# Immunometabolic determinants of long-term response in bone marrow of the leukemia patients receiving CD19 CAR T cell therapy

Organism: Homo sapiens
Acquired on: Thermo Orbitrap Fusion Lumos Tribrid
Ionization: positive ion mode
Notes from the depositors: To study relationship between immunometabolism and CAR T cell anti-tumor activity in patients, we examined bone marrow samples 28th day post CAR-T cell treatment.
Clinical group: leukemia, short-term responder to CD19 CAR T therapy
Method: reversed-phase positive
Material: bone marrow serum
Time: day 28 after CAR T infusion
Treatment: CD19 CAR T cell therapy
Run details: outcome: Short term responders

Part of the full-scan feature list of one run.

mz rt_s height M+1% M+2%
588.4134 559 2.7e6 27 -
470.3687 559 4.1e6 31 -
511.3589 559 2.2e6 - -
728.0017 559 8.3e5 - -
536.3751 559 7.8e5 - -
748.5415 560 6.7e6 36 11
566.4006 560 3.6e6 72 -
172.1696 560 8.6e5 - -
557.8872 560 8.5e5 50 -
140.9857 560 3.2e6 - -
209.1536 560 7.9e5 - -
377.1666 561 6.7e6 23 -
544.3873 561 4.7e6 52 -
113.9636 561 1.9e6 - -
727.5002 561 1.2e6 36 -
535.8742 561 8.9e5 36 -
683.4738 561 2.6e6 85 -
705.4863 561 2.0e6 90 -
427.1670 561 1.5e6 - -
513.8610 561 1.2e6 31 -
227.2007 561 1.1e6 - -
523.3779 561 9.3e5 - -
524.8518 561 7.7e5 - -
522.3747 562 4.4e6 54 -
438.1196 562 8.3e5 - -
500.3613 563 5.3e6 55 -
312.1597 563 2.4e6 29 -
491.8482 563 1.5e6 - -
502.8391 563 8.4e5 - -
652.9478 563 8.6e5 51 -
661.4608 564 2.9e6 75 -
285.0945 564 1.3e6 - -
357.2789 564 1.1e6 - -
426.3429 565 1.8e6 - -
938.6618 565 1.2e6 59 26
539.7097 565 9.5e5 - -
617.4345 565 5.6e6 62 -
639.4478 565 3.9e6 77 -
140.9857 565 3.4e6 - -
378.2122 565 2.5e6 21 -
469.8348 565 1.6e6 53 -
337.1048 565 1.5e6 - -
149.0597 565 1.2e6 - -
665.4456 565 8.4e5 58 -
478.3482 566 5.4e6 56 -
456.3351 566 4.9e6 51 -
358.3680 566 1.3e6 - -
406.2438 566 9.2e5 - -
630.9347 566 9.2e5 27 -
178.2874 567 2.1e6 - -
757.0226 567 1.1e6 - -
480.8259 567 1.0e6 50 -
608.9214 567 8.5e5 108 -
115.9640 567 2.8e6 - -
447.8219 567 1.7e6 63 -
288.2537 567 1.2e6 - -
458.8127 567 9.4e5 - -
894.6356 568 2.4e6 62 -
586.9084 568 1.4e6 48 -
510.6932 568 1.2e6 - -
597.8995 568 9.3e5 72 -
525.0342 568 8.5e5 - -
778.5349 568 9.6e5 74 -
595.4217 569 6.1e6 70 -
734.5076 569 2.5e6 72 -
756.5196 569 1.3e6 - -
621.4192 569 8.6e5 - -
436.7997 569 8.2e5 45 -
850.6094 570 4.6e6 46 14
357.2789 570 4.5e6 24 -
434.3220 570 3.8e6 57 -
425.8089 570 1.6e6 42 -
564.8951 570 1.5e6 71 -
575.8863 570 1.2e6 45 -
577.3927 570 9.0e5 - -
520.3397 570 8.2e5 - -
551.8971 570 4.9e6 13 -
712.4948 570 3.6e6 66 -
466.4254 570 3.2e6 - -
116.0526 570 1.3e6 - -
495.6834 570 9.5e5 48 -
690.4814 571 4.5e6 70 -
640.4786 571 2.6e6 42 -
543.3833 571 1.1e6 50 -
380.2560 571 2.6e6 19 -
264.2685 571 9.4e5 - -
573.7322 571 9.0e5 106 -
140.9857 572 4.2e6 - -
154.9902 572 1.2e6 - -
553.8730 572 1.1e6 67 -
115.9640 572 3.3e6 - -
611.2865 572 2.3e6 - -
124.0869 572 1.3e6 - -
559.0567 572 1.0e6 99 -
363.1802 572 8.3e5 - -
668.4688 573 6.0e6 78 -
520.8690 573 2.5e6 55 -
542.8820 573 1.7e6 - -
182.9852 573 9.1e5 - -
691.4845 574 1.6e6 - -
544.7161 574 1.5e6 - -
659.9557 574 9.5e5 84 -
531.8598 574 1.1e6 73 -
200.2010 574 8.6e5 - -
393.2614 574 8.5e5 - -
529.7060 575 1.5e6 95 -
490.3420 575 8.8e5 - -
528.4107 575 5.7e6 25 -
669.4720 575 2.0e6 - -
785.5412 575 1.6e6 89 -
637.9423 575 1.5e6 63 -
223.0639 575 1.1e6 - -
808.0569 575 8.5e5 - -
297.0827 575 8.5e5 - -
767.5133 575 8.0e5 - -
498.8559 576 2.4e6 60 -
607.7550 576 1.0e6 96 -
476.2774 576 5.7e6 21 -
178.2889 576 2.6e6 - -
515.0306 576 1.7e6 84 -
996.7036 576 1.2e6 53 -
701.5046 576 9.2e5 - -
241.1984 577 5.2e6 14 -
482.3607 577 4.4e6 31 -
476.8427 577 2.7e6 51 -
763.5278 577 2.3e6 98 -
509.8466 577 1.4e6 - -
626.9205 577 1.3e6 30 -
490.2802 577 1.3e6 - -
594.4178 577 1.3e6 48 -
723.4874 577 9.7e5 - -
648.9328 577 9.6e5 71 -
428.3735 578 5.9e6 - -
615.9293 578 1.7e6 66 -
741.5160 578 3.8e6 99 -
952.6774 578 2.8e6 54 15
604.9074 578 1.4e6 - -
500.6899 578 8.6e5 50 -
578.7386 579 1.4e6 - -
486.3592 579 1.4e6 - -
487.8337 579 1.3e6 - -
627.4222 579 8.0e5 - -
468.3085 579 3.7e6 28 -
178.2900 579 2.5e6 - -
593.9164 579 2.2e6 28 -
124.0868 579 1.4e6 - -
593.0798 579 9.5e5 121 -
325.2010 579 9.4e5 - -
563.3900 579 8.1e5 - -
719.5025 580 5.8e6 70 -
223.1331 580 2.4e6 - -
265.1434 580 1.5e6 - -
465.8205 580 1.2e6 60 -
583.3955 580 9.5e5 53 -
605.4089 580 9.2e5 - -
689.4773 580 9.0e5 - -
463.3430 580 6.7e6 53 -
116.9619 580 3.9e6 - -
908.6511 580 3.8e6 56 18
484.3846 580 2.6e6 26 -
147.0804 580 2.2e6 - -
578.4042 580 1.4e6 - -
754.5090 580 1.2e6 50 -
579.0729 580 8.4e5 - -
112.5195 580 8.3e5 - -
454.8298 581 2.5e6 56 -
432.8165 581 2.0e6 45 -
699.9675 581 1.1e6 45 -
680.4663 581 8.8e5 - -
571.9031 582 2.3e6 63 -
178.2867 582 2.0e6 - -
688.9764 582 1.1e6 38 -
667.4652 582 1.1e6 50 -
441.3298 582 4.1e6 38 -
563.7286 582 1.8e6 86 -
814.5629 582 1.6e6 67 -
676.9810 582 1.0e6 - -
697.9914 583 5.5e6 43 -
560.8810 583 1.4e6 81 -
677.9543 583 1.2e6 111 -
559.9077 583 9.7e5 - -
443.8076 583 9.6e5 - -
627.4359 583 9.5e5 79 -
679.4611 583 8.9e5 - -
675.9782 583 6.8e6 45 -
140.9857 583 5.7e6 - -
549.8901 583 2.6e6 72 -
113.9636 583 2.1e6 - -
549.0535 583 1.9e6 86 -
582.8942 583 1.8e6 - -
534.7125 583 1.6e6 49 -
300.1255 583 1.4e6 41 -
299.6258 583 1.3e6 - -
564.3058 583 9.0e5 - -
640.3461 583 8.4e5 - -
793.5531 583 8.0e5 - -
537.8948 583 7.8e5 - -
564.3970 584 9.6e5 - -
539.3697 584 8.5e5 - -
559.4062 584 2.9e6 - -
666.9635 584 1.4e6 - -
112.5195 584 1.0e6 - -
527.8770 585 4.0e6 41 -
199.1693 585 3.0e6 - -
534.3780 585 2.7e6 - -
366.2850 585 1.9e6 - -
655.9414 585 1.7e6 49 -
612.4233 585 1.5e6 96 -
598.0861 585 1.4e6 - -
349.2586 585 1.3e6 - -
627.1024 585 1.2e6 - -
371.2404 585 1.2e6 - -
327.2147 585 9.1e5 - -
641.7780 585 7.9e5 - -
792.5496 585 2.0e6 103 -
538.8678 585 1.5e6 - -
644.9504 585 1.5e6 84 -
1054.7456 585 1.2e6 89 -
636.4381 585 9.1e5 - -
549.7223 585 8.4e5 - -
519.3636 585 7.8e5 82 -
361.2739 586 1.9e6 - -
490.2803 586 1.2e6 - -
825.5549 586 7.8e5 46 -
770.5364 587 3.4e6 78 -
633.9281 587 1.7e6 68 -
279.2318 587 9.8e5 - -
431.3157 587 4.8e6 22 -
337.2739 587 2.3e6 - -
1010.7194 587 2.1e6 49 -
519.7025 587 2.1e6 61 -
516.8546 587 2.0e6 45 -
297.2428 587 1.7e6 - -
505.0271 587 1.1e6 83 -
598.4210 587 9.7e5 - -
116.9619 588 4.3e6 - -
505.8636 588 3.4e6 64 -
622.9372 588 1.9e6 80 -
291.6103 588 1.5e6 - -
597.7519 588 1.5e6 - -
285.0945 588 1.4e6 - -
283.1309 588 1.1e6 - -
592.4112 588 1.1e6 - -
748.5235 588 6.0e6 68 -
586.4528 588 5.2e6 29 8
490.2904 588 2.0e6 - -
583.0760 588 2.0e6 77 -
292.1096 588 1.7e6 - -
283.6302 588 1.5e6 35 -
385.2738 588 1.1e6 - -
141.9586 588 1.0e6 - -
112.5194 588 8.9e5 - -
661.1253 588 8.5e5 100 -
200.2009 589 3.5e6 - -
288.1250 589 1.1e6 - -
600.9244 589 2.3e6 69 -
568.3997 589 2.0e6 84 -
287.6259 589 1.4e6 - -
540.3062 589 1.0e6 - -
717.9973 589 1.0e6 - -
750.0285 589 8.4e5 - -
577.7353 589 8.1e5 - -
483.8504 590 3.5e6 46 -
966.6934 590 3.1e6 - -
611.9151 590 1.5e6 - -
494.8416 590 1.2e6 - -
646.7841 590 1.1e6 - -
706.9756 590 1.1e6 74 -
843.5834 590 9.2e5 106 -
420.7482 590 8.8e5 - -
578.9110 591 2.5e6 27 -
590.4039 591 9.2e5 - -
706.0023 591 8.4e5 - -
178.2901 591 3.4e6 - -
553.7252 591 2.7e6 63 -
124.0868 591 1.5e6 - -
821.5695 591 1.4e6 117 -
617.4324 591 1.3e6 - -
631.7742 591 1.2e6 75 -
267.1721 591 1.0e6 - -
737.5025 591 8.7e5 - -
280.1092 592 4.7e6 44 -
279.6099 592 4.6e6 - -
115.9640 592 4.4e6 - -
123.0804 592 3.4e6 - -
361.2738 592 2.8e6 - -
559.2115 592 2.1e6 52 -
484.2825 592 1.8e6 - -
524.2747 592 1.8e6 - -
558.2127 592 1.6e6 - -
695.9842 592 1.2e6 80 -
239.1644 592 8.0e5 - -
217.1047 592 7.6e5 - -
512.3347 592 4.5e6 24 -
204.1383 592 3.9e6 - -
178.2875 592 3.5e6 - -
235.1694 592 2.7e6 - -
579.4124 592 1.7e6 40 -
589.9021 592 1.6e6 39 -
967.6970 592 1.5e6 - -
249.1850 593 1.0e6 - -
548.3845 593 9.9e5 - -
472.8283 593 9.4e5 - -
283.0789 593 8.7e5 - -
337.2739 593 6.6e6 18 -
470.3506 593 6.2e6 50 -
267.6100 593 6.1e6 - -
268.1092 593 4.5e6 50 -
733.5542 593 4.5e6 27 -
922.6669 593 4.0e6 60 18
500.2751 593 2.8e6 - -
460.2830 593 2.6e6 - -
461.8376 593 2.4e6 52 -
539.0500 593 2.2e6 87 -
542.4265 593 2.2e6 35 -
799.5579 593 2.2e6 91 -
534.2125 593 2.0e6 - -
617.0990 593 1.9e6 - -
673.9710 593 1.4e6 69 -
567.8888 593 1.4e6 - -
1112.7878 593 9.9e5 76 -
101.0115 593 9.0e5 - -
474.1577 593 8.9e5 - -
395.2772 593 8.5e5 - -
566.9156 593 8.5e5 - -
508.3761 594 4.5e6 34 -
556.8977 594 2.7e6 71 -
535.2113 594 2.5e6 - -
684.9621 594 1.2e6 74 -
602.7579 595 1.6e6 61 -
474.3061 595 9.2e5 - -
533.7087 595 8.8e5 - -
400.7644 595 8.4e5 - -
651.9581 595 1.7e6 77 -
448.8393 595 1.4e6 - -
158.9860 595 1.2e6 - -
683.9888 595 1.0e6 - -
777.5439 596 3.6e6 89 -
662.9488 596 1.7e6 32 -
878.6406 596 5.8e6 49 17
178.2901 596 3.2e6 - -
587.7482 596 1.6e6 127 -
651.4558 596 8.9e5 - -
588.7510 596 7.7e5 - -
688.5207 597 6.5e6 32 10
755.5317 597 4.8e6 79 -
448.3376 597 3.0e6 15 -
439.8242 597 1.7e6 46 -
524.7090 597 1.4e6 63 -
544.9027 597 1.3e6 - -
534.8847 597 3.2e6 49 -
545.8756 597 1.5e6 52 -
1068.7613 597 1.4e6 60 -
873.1058 597 9.5e5 - -
643.4439 597 8.4e5 - -
509.6989 597 8.0e5 124 -
758.0100 597 7.8e5 - -
116.9618 598 5.9e6 - -
156.9906 598 3.0e6 - -
573.0727 598 1.7e6 109 -
640.9357 598 1.1e6 - -
651.1212 598 9.1e5 - -
652.9608 598 8.0e5 - -
178.2879 599 4.1e6 - -
544.4011 599 2.7e6 - -
629.9448 599 2.2e6 51 -
416.2646 599 2.0e6 - -
636.4458 599 1.2e6 - -
850.5902 599 1.0e6 114 -
444.2955 599 9.6e5 - -
207.1008 599 9.2e5 - -
101.0114 599 9.1e5 - -
1025.7389 599 9.0e5 - -
733.5182 599 5.1e6 100 -
512.8712 599 2.4e6 60 -
618.9226 599 1.5e6 65 -
663.4513 599 9.7e5 - -
725.0048 599 9.2e5 92 -
735.9959 599 8.1e5 123 -
276.1248 600 4.6e6 43 -
558.7315 600 1.7e6 - -
551.2425 600 1.7e6 40 -
523.8624 600 1.4e6 - -
641.4377 600 1.2e6 - -
112.5194 600 9.6e5 - -
275.6256 600 4.8e6 - -
516.3063 600 4.1e6 31 -
357.2999 600 2.9e6 - -
339.2894 600 1.6e6 - -
397.2926 600 1.5e6 - -
522.7844 600 1.5e6 56 -
265.2526 600 1.3e6 - -
522.2847 600 9.6e5 - -
621.7705 600 9.4e5 152 -
666.9065 600 9.0e5 97 -
675.4723 600 8.9e5 - -
274.6255 600 7.9e5 - -
654.4067 600 7.6e5 116 -
178.2905 601 2.9e6 - -
607.9323 601 2.0e6 67 -
